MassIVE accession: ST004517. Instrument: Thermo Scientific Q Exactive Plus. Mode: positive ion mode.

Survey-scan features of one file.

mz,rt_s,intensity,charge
595.6290,640,2.3e6,-
541.3088,640,2.2e6,2
586.6144,640,2.1e6,2
576.3587,640,2.1e6,2
586.3633,640,1.9e6,2
582.1071,640,1.9e6,2
577.8500,640,1.8e6,2
532.7956,640,9.2e5,-
563.8406,640,8.8e5,1
563.5894,640,8.3e5,2
572.1023,640,8.2e5,2
578.6031,640,8.1e5,-
559.3330,640,8.1e5,2
559.5838,640,7.7e5,-
568.0967,640,7.6e5,-
572.3535,640,7.6e5,-
577.1114,640,7.3e5,-
582.8593,640,7.2e5,2
195.1379,640,7.1e5,1
465.8870,640,7.0e5,-
567.8462,640,6.6e5,2
462.6824,640,6.1e5,-
462.4818,640,5.8e5,-
524.2822,640,5.3e5,-
479.9096,640,4.5e5,-
466.0878,640,4.5e5,-
462.8830,640,4.4e5,-
479.5086,640,4.3e5,-
598.8348,641,2.0e6,2
590.3217,641,1.2e6,2
605.7092,641,8.6e5,3
230.1752,641,4.7e5,-
569.0971,642,4.7e5,2
195.0651,642,4.4e5,-
163.0389,643,2.2e6,1
601.8774,643,2.1e6,-
593.3642,643,2.1e6,-
587.6159,643,2.0e6,-
606.6354,643,2.0e6,-
589.1075,643,1.9e6,-
587.3651,643,1.8e6,2
601.6266,643,1.7e6,2
597.6206,643,1.6e6,2
597.3698,643,1.6e6,2
593.1135,643,1.5e6,2
588.8565,643,1.4e6,2
488.5139,643,1.0e6,-
488.3134,643,9.5e5,-
488.7145,643,7.5e5,-
574.5961,643,7.5e5,2
574.8464,643,7.2e5,-
602.3795,643,7.2e5,-
578.8524,643,7.1e5,2
593.8656,643,6.8e5,-
583.1088,643,6.8e5,2
474.6924,643,6.8e5,-
570.5898,643,6.7e5,-
471.4877,643,6.6e5,-
471.2870,643,6.3e5,-
579.1030,643,6.3e5,-
589.6093,643,6.0e5,-
570.3393,643,5.8e5,2
474.8929,643,5.6e5,-
588.1177,643,5.5e5,-
478.2983,643,4.9e5,-
481.7034,643,4.6e5,-
484.9080,643,4.5e5,-
485.1088,643,4.4e5,-
478.0977,643,4.3e5,-
462.2331,643,8.9e5,1
563.8232,644,9.6e5,2
592.3247,644,8.4e5,2
554.8088,644,8.3e5,2
620.7190,644,6.4e5,-
580.1041,644,5.7e5,-
579.8529,644,4.9e5,2
629.3611,645,4.4e6,2
616.8898,645,3.3e6,2
598.6225,645,2.0e6,-
497.3194,645,1.8e6,-
604.3710,645,1.8e6,-
612.8840,645,1.7e6,2
598.3717,645,1.6e6,2
620.8479,645,1.6e6,2
600.1141,645,1.6e6,2
497.1186,645,1.5e6,-
608.6274,645,1.5e6,-
604.1200,645,1.5e6,2
617.6422,645,1.5e6,-
612.6333,645,1.5e6,2
608.3765,645,1.5e6,2
497.5199,645,1.4e6,-
599.8630,645,1.2e6,2
483.6982,645,9.9e5,-
612.3345,645,9.7e5,2
480.2929,645,9.1e5,-
487.1035,645,8.1e5,-
594.3650,645,7.5e5,-
480.0923,645,7.4e5,-
483.8988,645,7.4e5,-
483.4974,645,7.3e5,-
493.9141,645,7.0e5,-
594.1155,645,6.8e5,2
604.8725,645,6.6e5,-
599.1245,645,6.2e5,-
486.9028,645,6.2e5,1
590.1097,645,6.1e5,-
493.7136,645,6.0e5,-
480.4936,645,5.8e5,-
497.7205,645,5.7e5,-
581.5963,645,5.7e5,-
589.8593,645,5.6e5,2
585.6025,645,5.4e5,2
487.3041,645,5.3e5,-
581.3480,645,5.3e5,2
490.5085,645,5.2e5,-
585.8539,645,5.2e5,-
609.1290,645,5.1e5,-
494.1145,645,4.7e5,-
490.3080,645,4.4e5,1
609.3284,646,5.7e5,1
508.3106,647,4.4e5,-
628.1469,647,3.8e6,-
627.8960,647,3.0e6,2
442.3160,647,1.9e6,1
371.2579,647,1.7e6,1
609.6289,647,1.7e6,2
615.3772,647,1.7e6,1
619.6338,647,1.6e6,-
506.1244,647,1.6e6,-
623.8904,647,1.6e6,-
505.9238,647,1.4e6,-
609.3785,647,1.4e6,2
611.1204,647,1.4e6,2
615.1262,647,1.3e6,2
610.8694,647,1.3e6,2
506.3250,647,1.3e6,-
489.0981,647,1.2e6,-
628.6483,647,1.2e6,-
623.6397,647,1.1e6,2
619.3829,647,1.1e6,2
488.8973,647,1.1e6,-
492.3022,647,9.7e5,-
489.2986,647,9.6e5,-
492.5032,647,9.5e5,-
502.7191,647,9.0e5,-
495.9085,647,8.9e5,-
389.2683,647,7.7e5,1
492.7039,647,7.5e5,-
502.5183,647,6.9e5,-
499.3135,647,6.9e5,-
592.6022,647,6.8e5,-
605.1217,647,6.8e5,2
499.5145,647,6.6e5,-
496.1092,647,6.6e5,-
601.1160,647,6.5e5,1
499.1130,647,6.5e5,-
596.8594,647,6.3e5,-
506.5255,647,6.1e5,-
502.9198,647,5.9e5,-
605.3725,647,5.6e5,-
620.1352,647,5.5e5,-
600.8654,647,5.4e5,2
635.0600,647,5.4e5,3
495.7077,647,5.4e5,1
596.6088,647,5.1e5,2
615.8787,647,5.1e5,2
624.3932,647,5.0e5,-
592.3518,647,5.0e5,2
492.9043,647,4.8e5,-
642.8607,648,1.5e6,2
614.3377,648,7.8e5,2
634.3475,648,7.8e5,2
651.3739,649,4.0e6,2
514.9297,649,3.0e6,-
639.1536,649,2.8e6,-
514.7291,649,2.3e6,-
638.9028,649,2.1e6,2
630.6404,649,1.3e6,2
515.3308,649,1.2e6,-
626.3839,649,1.2e6,2
634.8969,649,1.2e6,2
511.5246,649,1.1e6,-
497.9034,649,1.1e6,-
501.3085,649,1.1e6,-
639.6551,649,1.1e6,-
511.3240,649,1.0e6,-
504.7139,649,1.0e6,-
622.1271,649,1.0e6,-
585.8361,649,9.8e5,2
501.1078,649,9.6e5,-
626.1331,649,9.0e5,2
634.6462,649,8.8e5,2
630.3893,649,8.6e5,2
508.1193,649,8.6e5,-
511.7253,649,8.4e5,-
576.8217,649,8.3e5,2
507.9183,649,8.3e5,-
621.8758,649,8.2e5,2
498.1039,649,8.0e5,-
497.7026,649,7.6e5,-
504.9145,649,6.6e5,-
515.5314,649,5.3e5,-
508.3200,649,5.0e5,-
498.3046,649,4.6e5,-
511.9259,649,4.5e5,-
501.7097,649,4.3e5,-
515.1302,650,2.2e6,-
620.6356,650,1.3e6,2
501.5091,650,7.6e5,-
504.5133,650,6.5e5,1
607.6155,650,4.5e5,2
357.2787,651,5.7e5,-
523.7348,651,3.6e6,-
523.5341,651,3.1e6,-
523.9353,651,2.9e6,-
650.1600,651,2.1e6,-
649.9091,651,1.6e6,2
510.1137,651,1.5e6,-
524.1359,651,1.3e6,-
520.3295,651,1.2e6,-
520.1287,651,1.1e6,-
506.7086,651,1.1e6,-
637.3901,651,1.1e6,2
509.9129,651,1.0e6,-
516.9243,651,1.0e6,-
506.5077,651,9.6e5,-
631.3912,651,9.5e5,2
520.5301,651,9.4e5,-
510.3139,651,9.3e5,-
513.5190,651,9.2e5,-
506.9091,651,9.1e5,-
645.6527,651,8.9e5,2
641.6468,651,8.8e5,2
645.9035,651,8.4e5,2
633.1335,651,8.4e5,2
513.3185,651,8.0e5,-
516.7236,651,7.8e5,-
650.6617,651,7.8e5,-
513.7195,651,7.8e5,-
641.3958,651,7.2e5,2
632.8825,651,6.9e5,2
637.1396,651,6.6e5,2
524.3371,651,6.4e5,-
517.1248,651,6.2e5,-
508.9205,651,5.2e5,-
492.0610,651,4.4e5,-
623.1292,651,4.4e5,-
673.3870,652,3.4e6,2
664.8737,652,1.2e6,2
631.6419,652,1.0e6,2
656.3605,652,7.5e5,2
636.3507,652,6.5e5,2
627.3859,652,5.2e5,-
607.3480,653,1.6e6,2
506.2591,653,8.1e5,-
529.5359,653,6.6e5,-
598.8346,653,6.4e5,2
517.5249,653,5.7e5,-
503.0674,653,5.2e5,-
526.1303,653,5.1e5,-
532.5398,654,4.3e6,-
532.3393,654,3.1e6,-
532.7404,654,3.0e6,-
661.1664,654,1.8e6,-
532.9409,654,1.8e6,-
529.1348,654,1.4e6,-
660.9156,654,1.4e6,2
515.5136,654,1.3e6,-
518.9189,654,1.2e6,-
525.7293,654,1.1e6,-
642.6482,654,1.1e6,2
518.7180,654,1.0e6,1
515.3129,654,9.8e5,-
529.3355,654,9.6e5,-
522.3240,654,9.6e5,-
519.1194,654,9.5e5,-
522.5247,654,9.3e5,-
642.3976,654,9.0e5,2
528.9340,654,8.9e5,-
515.7142,654,8.6e5,-
648.3965,654,8.2e5,-
525.9298,654,8.2e5,-
656.9094,654,8.1e5,-
525.5286,654,7.8e5,-
533.1417,654,7.7e5,-
522.1234,654,7.4e5,-
648.1459,654,7.3e5,2
661.6679,654,7.2e5,-
656.6592,654,7.2e5,2
517.7256,654,7.1e5,-
652.6533,654,6.8e5,2
644.1399,654,6.8e5,2
523.3379,654,5.8e5,-
519.3201,654,5.5e5,-
652.4023,654,5.4e5,2
517.9265,654,5.4e5,-
643.8886,654,5.3e5,2
515.9150,654,4.7e5,-
541.3453,655,3.9e6,-
695.4002,655,3.1e6,2
541.5457,655,3.0e6,-
541.1446,655,3.0e6,1
541.7463,655,1.5e6,-
672.1732,655,1.4e6,2
537.9401,655,1.3e6,-
524.3190,655,1.2e6,-
527.7241,655,1.2e6,-
527.5232,655,1.2e6,-
534.5348,655,1.1e6,-
531.1296,655,1.0e6,-
524.5194,655,1.0e6,-
524.1182,655,1.0e6,-
671.9220,655,9.9e5,2
686.8870,655,9.9e5,2
537.7394,655,9.8e5,-
538.1406,655,9.3e5,-
534.7355,655,8.2e5,-
530.9288,655,8.1e5,-
531.3300,655,8.0e5,-
526.3304,655,7.3e5,-
659.4032,655,7.2e5,2
534.3340,655,7.1e5,-
541.9469,655,7.0e5,-
663.6602,655,6.7e5,-
678.3735,655,6.3e5,2
538.3408,655,6.1e5,-
655.1466,655,5.9e5,-
531.5307,655,5.8e5,-
524.7203,655,5.7e5,-
667.9170,655,5.7e5,-
663.9105,655,5.5e5,2
514.0739,655,5.2e5,-
654.8950,655,4.8e5,2
667.6658,655,4.8e5,2
337.2219,655,4.7e5,-
425.5855,655,4.5e5,3
528.1256,655,4.4e5,-
354.2485,656,1.2e6,-
527.9250,656,9.7e5,-
653.6551,656,7.8e5,2
526.5309,656,7.7e5,-
653.4047,656,7.5e5,2
526.7318,656,6.3e5,-
629.3612,657,1.6e6,2
546.9460,657,1.1e6,-
543.3399,657,1.1e6,-
532.9232,657,1.1e6,-
533.3247,657,9.3e5,-
543.5404,657,7.9e5,-
536.9308,657,6.0e5,-
620.8480,657,5.9e5,2
540.3357,657,5.3e5,-
513.8231,657,4.7e5,-
550.1503,658,4.3e6,-
550.3510,658,3.2e6,-
549.9497,658,3.0e6,-
550.5516,658,1.6e6,-
546.7453,658,1.6e6,-
536.5292,658,1.5e6,-
533.1239,658,1.2e6,-
683.1796,658,1.2e6,-
537.3528,658,1.2e6,-
546.5444,658,1.1e6,-
535.3362,658,1.1e6,-
539.9345,658,1.1e6,1
536.3282,658,1.1e6,-
536.7298,658,1.1e6,-
540.1352,658,1.1e6,-
682.9289,658,9.2e5,2
535.5369,658,8.9e5,-
535.1355,658,8.7e5,-
589.3015,658,8.6e5,-
539.7339,658,8.6e5,1
664.6615,658,7.1e5,-
550.7522,658,6.9e5,-
674.6666,658,6.0e5,-
547.1468,658,5.9e5,-
678.9229,658,5.8e5,2
533.5254,658,5.7e5,-
670.4099,658,5.5e5,1
543.7409,658,4.9e5,1
666.1529,658,4.8e5,1
670.1589,658,4.8e5,2
683.6811,658,4.6e5,-
665.9021,658,4.5e5,2
674.4156,658,4.4e5,2
717.4130,659,2.7e6,2
484.2870,659,1.1e6,3
708.8999,659,6.7e5,2
524.8294,659,5.8e5,2
525.0806,659,5.2e5,-
700.3863,659,4.7e5,2
472.9361,659,4.4e5,3
558.9558,659,3.7e6,-
558.7552,659,2.8e6,-
559.1565,659,2.6e6,-
559.3570,659,1.8e6,-
555.5506,659,1.3e6,-
545.3345,659,1.2e6,-
